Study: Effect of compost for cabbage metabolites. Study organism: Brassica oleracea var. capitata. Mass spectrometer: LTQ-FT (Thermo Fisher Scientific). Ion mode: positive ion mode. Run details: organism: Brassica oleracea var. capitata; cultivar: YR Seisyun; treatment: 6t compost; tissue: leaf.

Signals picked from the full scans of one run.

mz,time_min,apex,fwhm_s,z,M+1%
332.134,10.81,4.9e4,10,-,-
259.090,10.81,1.7e4,12,-,-
1119.647,10.81,8.7e3,32,-,-
308.000,10.84,1.1e4,67,-,-
382.029,10.84,1.0e4,38,-,-
259.088,10.84,1.0e4,10,-,-
312.027,10.84,7.5e3,14,-,-
266.232,10.88,2.9e4,13,-,-
381.035,10.88,1.6e4,11,-,-
1139.650,10.92,1.2e4,44,-,-
294.264,10.92,8.9e3,58,-,-
812.420,10.95,8.5e3,58,-,-
171.077,10.98,2.5e4,19,-,-
1147.756,10.98,1.1e4,89,-,-
198.185,10.98,9.5e3,37,-,-
249.206,11.02,1.5e4,21,-,-
381.035,11.05,1.4e4,13,-,-
274.006,11.05,8.1e3,17,-,-
210.061,11.10,8.1e3,29,-,-
551.351,11.13,2.1e4,90,2,74
391.284,11.13,1.2e4,40,-,-
224.185,11.13,1.0e4,24,-,-
309.997,11.13,8.6e3,54,-,-
810.436,11.20,1.3e4,52,-,-
324.207,11.20,9.2e3,57,-,-
189.017,11.20,8.3e3,32,-,-
307.585,11.23,1.4e4,15,-,-
1124.679,11.23,1.0e4,49,-,-
195.087,11.23,9.7e3,53,-,-
613.159,11.26,4.0e4,18,-,-
469.353,11.26,4.0e4,77,1,42
307.081,11.26,2.2e4,22,-,-
307.077,11.26,1.6e4,13,-,-
391.284,11.26,1.1e4,11,-,-
308.081,11.26,8.2e3,15,-,-
334.149,11.26,8.1e3,13,-,-
541.280,11.30,9.3e3,30,-,-
1140.653,11.30,8.9e3,55,-,-
249.206,11.34,1.6e4,45,-,-
381.035,11.38,1.4e4,13,-,-
